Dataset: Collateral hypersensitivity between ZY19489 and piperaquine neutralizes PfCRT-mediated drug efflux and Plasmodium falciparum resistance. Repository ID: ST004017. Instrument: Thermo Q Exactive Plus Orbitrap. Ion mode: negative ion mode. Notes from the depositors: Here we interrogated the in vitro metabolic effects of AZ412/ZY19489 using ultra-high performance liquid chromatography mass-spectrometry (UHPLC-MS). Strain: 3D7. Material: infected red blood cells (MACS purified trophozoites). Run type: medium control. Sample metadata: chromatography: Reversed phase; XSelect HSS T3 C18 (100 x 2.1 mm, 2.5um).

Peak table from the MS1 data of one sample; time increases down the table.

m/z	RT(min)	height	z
373.182	18.35	5.9e4	-
443.314	18.36	4.2e5	1
366.141	18.36	1.2e5	-
724.415	18.36	1.1e5	1
309.152	18.36	1.1e5	-
374.178	18.36	8.0e4	-
526.387	18.36	7.6e4	1
358.170	18.36	7.1e4	-
553.351	18.36	6.8e4	-
483.308	18.36	6.4e4	-
434.304	18.37	3.3e5	1
485.324	18.37	1.8e5	1
509.361	18.37	1.1e5	1
538.351	18.37	9.1e4	-
286.101	18.37	9.0e4	-
452.267	18.38	4.7e5	1
471.309	18.38	2.2e5	1
470.325	18.38	1.8e5	1
537.356	18.38	8.3e4	-
258.135	18.39	6.9e5	1
274.167	18.39	3.9e5	1
451.319	18.39	1.2e5	1
529.350	18.39	8.3e4	-
267.172	18.39	8.0e4	-
482.361	18.39	7.8e4	-
252.138	18.39	6.5e4	-
495.345	18.40	2.1e5	1
260.151	18.40	1.1e5	-
282.136	18.40	7.7e4	-
427.282	18.40	6.0e4	-
338.271	18.41	3.0e5	1
303.193	18.41	9.0e4	-
510.392	18.41	7.5e4	1
364.197	18.41	6.5e4	-
284.269	18.41	5.9e4	-
538.387	18.41	5.8e4	-
469.329	18.42	6.4e5	1
523.340	18.42	3.2e5	1
555.330	18.42	1.1e5	-
294.133	18.42	6.9e4	-
255.172	18.43	1.1e5	-
555.367	18.43	6.8e4	-
489.296	18.44	1.2e5	1
430.205	18.44	7.0e4	-
389.289	18.44	6.2e4	-
402.213	18.45	3.0e5	1
441.335	18.45	2.4e5	1
481.330	18.45	1.8e5	1
593.383	18.45	1.5e5	1
483.345	18.45	1.5e5	1
401.216	18.45	1.5e5	-
358.278	18.45	6.9e4	-
347.212	18.45	6.5e4	-
345.190	18.46	4.3e5	1
401.340	18.46	3.5e5	1
278.154	18.46	2.2e5	1
455.351	18.46	1.7e5	1
322.165	18.46	1.5e5	-
390.285	18.46	1.4e5	-
336.150	18.46	9.7e4	-
304.169	18.46	8.4e4	-
331.180	18.47	2.7e5	1
295.204	18.47	2.4e5	1
367.298	18.47	1.6e5	1
328.287	18.47	1.5e5	1
301.214	18.47	1.2e5	-
252.198	18.47	1.1e5	-
276.138	18.47	9.3e4	-
353.050	18.47	8.0e4	-
271.167	18.47	6.8e4	-
319.217	18.47	6.5e4	-
250.159	18.48	1.3e5	-
321.196	18.48	1.1e5	-
453.444	18.48	1.0e5	-
377.295	18.49	1.5e5	1
306.185	18.49	1.4e5	-
481.311	18.49	1.1e5	1
433.358	18.49	7.6e4	-
354.266	18.50	1.8e5	1
290.135	18.50	1.2e5	-
261.138	18.50	8.7e4	-
277.170	18.50	7.9e4	-
272.156	18.50	7.9e4	-
302.154	18.50	7.6e4	-
293.140	18.50	6.4e4	-
349.227	18.50	6.4e4	-
314.162	18.50	6.3e4	-
277.133	18.51	2.6e5	1
304.177	18.51	1.2e5	-
468.310	18.51	1.2e5	1
285.183	18.51	8.9e4	-
340.287	18.51	7.2e4	-
313.178	18.51	6.3e4	-
280.133	18.51	5.9e4	-
315.186	18.51	5.8e4	-
301.178	18.52	4.3e5	1
251.177	18.52	1.6e5	1
439.356	18.52	8.3e4	1
293.165	18.52	7.3e4	-
495.418	18.52	6.3e4	-
355.298	18.52	6.2e4	-
345.196	18.53	4.4e5	1
282.949	18.53	2.7e5	-
293.188	18.53	1.1e5	1
536.372	18.53	6.9e4	1
445.322	18.53	6.6e4	-
262.182	18.54	1.1e5	-
360.186	18.54	7.0e4	-
475.356	18.55	1.1e5	1
406.244	18.55	7.5e4	-
318.149	18.55	7.2e4	-
421.309	18.55	6.6e4	-
344.168	18.55	6.3e4	-
437.304	18.57	6.2e5	1
298.167	18.57	2.5e5	1
326.215	18.57	1.4e5	1
369.226	18.57	6.0e4	-
270.208	18.58	1.9e5	1
352.178	18.58	1.8e5	1
509.325	18.58	1.5e5	1
267.208	18.58	1.1e5	-
296.152	18.58	1.0e5	-
438.288	18.58	8.6e4	-
475.280	18.59	3.8e5	1
333.155	18.59	1.6e5	-
491.351	18.59	1.5e5	1
332.159	18.59	7.0e4	-
266.140	18.60	2.5e5	1
454.283	18.60	1.7e5	1
456.298	18.60	9.7e4	-
415.355	18.60	9.0e4	1
455.314	18.61	3.8e5	1
335.170	18.61	2.5e5	-
334.175	18.61	1.4e5	-
595.398	18.61	6.9e4	-
525.356	18.62	3.8e5	1
528.355	18.62	2.0e5	1
523.340	18.62	1.7e5	1
368.318	18.62	1.3e5	1
317.201	18.62	7.7e4	-
547.338	18.62	6.6e4	-
264.119	18.62	6.1e4	-
351.266	18.62	2.6e5	1
470.325	18.62	2.2e5	1
534.308	18.62	1.7e5	1
361.199	18.62	9.6e4	-
527.371	18.62	8.2e4	-
281.146	18.62	7.2e4	-
333.190	18.62	6.4e4	-
526.387	18.62	6.1e4	-
404.228	18.63	4.8e5	1
597.414	18.63	2.7e5	1
425.340	18.63	2.5e5	1
403.232	18.63	2.4e5	1
279.149	18.63	2.3e5	-
349.197	18.63	1.3e5	-
256.193	18.63	1.2e5	-
542.382	18.63	1.0e5	1
633.391	18.63	6.0e4	-
286.167	18.64	6.3e5	1
606.366	18.64	1.0e5	1
428.314	18.65	2.0e5	1
337.209	18.65	1.1e5	1
298.212	18.65	9.4e4	-
294.245	18.66	9.8e4	-
374.217	18.66	9.6e4	-
289.088	18.66	6.2e4	-
367.298	18.67	5.6e5	1
295.240	18.67	6.5e4	-
305.201	18.67	6.4e4	-
337.287	18.68	1.6e5	1
352.214	18.68	1.6e5	-
250.182	18.68	1.3e5	-
354.193	18.68	1.1e5	-
469.366	18.70	1.8e5	1
409.345	18.70	8.2e4	1
299.279	18.70	6.8e4	-
262.039	18.71	1.9e5	-
348.201	18.71	1.7e5	-
261.042	18.71	1.2e5	-
347.205	18.71	8.2e4	-
428.351	18.71	7.1e4	-
254.213	18.71	5.9e4	-
356.209	18.72	6.1e5	1
332.165	18.72	3.2e5	1
342.193	18.72	1.8e5	1
353.318	18.72	1.1e5	1
256.156	18.73	5.2e5	1
320.164	18.73	8.0e4	-
319.217	18.74	2.7e5	1
344.209	18.74	8.7e4	-
509.361	18.75	1.8e5	1
401.340	18.76	4.5e5	1
362.199	18.76	1.7e5	1
319.188	18.76	9.7e4	-
292.133	18.76	6.7e4	-
266.177	18.77	5.0e5	1
252.198	18.77	2.2e5	1
347.212	18.77	2.1e5	1
267.209	18.77	1.9e5	1
377.295	18.77	1.2e5	1
404.282	18.77	8.7e4	1
288.175	18.77	8.1e4	-
306.046	18.77	7.4e4	-
284.151	18.78	2.6e5	1
395.293	18.79	2.4e5	1
299.199	18.80	1.4e5	-
330.193	18.80	1.0e5	-
255.172	18.80	9.6e4	-
338.271	18.80	9.4e4	-
361.191	18.80	8.2e4	-
278.141	18.80	6.6e4	-
327.266	18.80	5.8e4	-
294.208	18.81	2.0e5	1
264.161	18.81	1.5e5	-
305.188	18.81	7.3e4	-
269.188	18.81	6.7e4	-
335.199	18.81	5.9e4	-
253.145	18.82	1.2e5	-
338.175	18.82	7.5e4	-
353.050	18.83	1.3e5	1
312.974	18.83	6.4e4	-
295.204	18.84	7.1e5	1
331.180	18.84	3.1e5	1
348.196	18.84	1.6e5	1
291.172	18.84	1.6e5	-
354.302	18.84	9.7e4	-
389.259	18.84	9.5e4	-
336.183	18.84	8.4e4	-
302.154	18.84	7.7e4	-
321.196	18.84	7.1e4	-
413.303	18.85	6.1e5	1
385.308	18.85	5.0e5	1
566.455	18.85	1.9e5	1
427.355	18.85	8.5e4	-
358.205	18.85	8.2e4	-
332.201	18.85	6.8e4	-
378.191	18.85	6.7e4	-
329.282	18.85	6.5e4	-
522.356	18.85	6.2e4	-
392.176	18.86	6.2e4	-
282.149	18.87	5.3e5	1
473.324	18.87	1.4e5	1
580.471	18.88	2.8e5	1
292.178	18.88	2.2e5	1
279.149	18.88	8.6e4	-
536.372	18.88	8.1e4	-
366.193	18.88	6.9e4	-
447.337	18.88	6.7e4	-
487.340	18.89	3.3e5	1
252.161	18.89	2.9e5	1
322.165	18.89	2.7e5	1
467.314	18.89	2.3e5	1
429.326	18.89	1.2e5	1
438.108	18.89	1.1e5	-
280.156	18.89	8.9e4	-
543.366	18.89	8.4e4	-
336.150	18.89	7.3e4	-
310.203	18.90	6.2e5	1
266.213	18.90	5.0e5	1
345.190	18.90	4.8e5	1
481.330	18.90	4.5e5	1
453.371	18.90	3.5e5	1
325.214	18.90	2.6e5	1
537.356	18.90	2.0e5	1
357.277	18.90	1.4e5	-
523.377	18.90	1.1e5	-
298.120	18.90	1.1e5	-
276.138	18.90	1.0e5	-
521.361	18.90	9.8e4	-
539.372	18.90	9.5e4	1
503.312	18.90	9.3e4	-
386.329	18.90	8.9e4	-
553.387	18.90	7.0e4	-
413.340	18.90	6.1e4	-
489.296	18.90	5.8e4	-
284.224	18.91	6.4e5	1
393.350	18.91	2.0e5	1
353.318	18.91	1.1e5	-
310.167	18.91	1.1e5	-
341.986	18.91	1.0e5	-
469.329	18.91	9.7e4	-
427.311	18.91	9.4e4	-
344.193	18.91	6.5e4	-
315.186	18.91	6.1e4	-
437.340	18.91	6.1e4	-
451.356	18.92	5.0e5	1
341.209	18.92	2.5e5	1
350.235	18.92	2.0e5	1
360.294	18.92	1.1e5	-
519.345	18.92	9.3e4	-
430.205	18.92	7.5e4	-
338.198	18.93	6.9e5	1
402.212	18.93	5.3e5	1
401.216	18.93	2.4e5	1
314.154	18.93	1.9e5	1
392.209	18.93	9.1e4	-
317.165	18.93	8.9e4	-
551.372	18.93	6.0e4	-
429.208	18.93	5.8e4	-
388.227	18.94	8.9e4	-
470.398	18.94	6.1e4	-
318.906	18.95	3.0e5	-
293.165	18.95	2.9e5	1
257.188	18.95	2.6e5	1
316.908	18.95	2.2e5	-
320.903	18.95	1.4e5	-
289.166	18.95	7.4e4	-
328.287	18.96	7.1e5	1
420.277	18.96	1.3e5	-
481.402	18.96	1.2e5	1
412.272	18.96	1.2e5	1
388.272	18.96	1.2e5	-
301.214	18.97	3.3e5	1
370.224	18.97	3.3e5	1
370.261	18.97	2.5e5	1
346.180	18.97	1.9e5	1
277.170	18.97	1.4e5	-
383.293	18.97	1.3e5	-
277.193	18.97	9.8e4	-
382.309	18.97	8.4e4	-
452.303	18.97	7.5e4	-
422.292	18.97	7.1e4	-
437.303	18.97	6.9e4	-
354.266	18.97	6.3e4	-
372.276	18.97	5.9e4	-
429.298	18.98	1.7e5	1
307.180	18.98	9.2e4	-
271.203	18.98	9.1e4	-
305.174	18.98	8.9e4	-
352.250	18.98	8.3e4	-
387.324	18.98	6.2e4	-
441.335	18.99	1.3e5	1
305.050	18.99	5.8e4	-
397.308	19.00	2.2e5	1
303.193	19.00	1.4e5	-
328.177	19.00	1.1e5	-
357.313	19.00	6.6e4	-
367.298	19.01	6.9e5	1
424.308	19.01	3.7e5	1
523.413	19.01	7.0e4	-
255.172	19.02	1.1e5	-
363.207	19.02	9.8e4	-
458.406	19.02	6.8e4	-
497.397	19.02	6.1e4	-
281.188	19.02	1.5e5	-
388.246	19.02	9.9e4	-
310.276	19.02	7.2e4	-
373.227	19.02	6.1e4	-
387.237	19.03	1.1e5	-
393.241	19.03	6.2e4	-
326.198	19.04	6.3e5	1
388.233	19.04	2.2e5	1
293.188	19.04	2.0e5	1
384.196	19.04	1.9e5	1
254.213	19.04	6.4e4	-
565.424	19.04	6.2e4	-
282.172	19.05	6.0e5	1
357.241	19.05	4.1e5	1
457.402	19.05	2.3e5	-
415.355	19.05	1.3e5	1
330.208	19.05	8.5e4	-
340.287	19.05	8.4e4	-
426.324	19.05	8.3e4	-
433.358	19.05	5.8e4	-
327.230	19.06	2.9e5	1
352.191	19.06	1.6e5	-
298.167	19.06	1.2e5	-
262.145	19.06	1.0e5	-
309.183	19.06	8.9e4	-
329.209	19.06	7.8e4	-
395.292	19.07	6.8e5	1
342.302	19.07	6.3e5	1
251.213	19.07	2.0e5	1
376.235	19.07	8.6e4	-
297.148	19.07	7.5e4	-
371.248	19.07	6.0e4	-
366.302	19.08	4.6e5	1
288.175	19.08	7.4e4	-
291.185	19.09	3.2e5	1
304.169	19.09	2.9e5	1
329.217	19.09	1.2e5	-
267.172	19.09	8.2e4	-
304.214	19.09	6.2e4	-
302.198	19.10	6.2e5	-
255.208	19.10	2.3e5	1
308.260	19.10	2.1e5	-
525.392	19.10	1.1e5	-
368.209	19.10	6.5e4	-
483.345	19.10	6.3e4	-
278.154	19.11	4.4e5	1
350.198	19.11	3.6e5	1
338.271	19.11	3.4e5	1
324.180	19.11	2.1e5	-
469.329	19.11	1.7e5	1
511.376	19.11	7.7e4	-
485.361	19.12	4.6e5	1
338.165	19.12	1.2e5	-
300.136	19.12	8.4e4	-
370.180	19.12	7.7e4	-
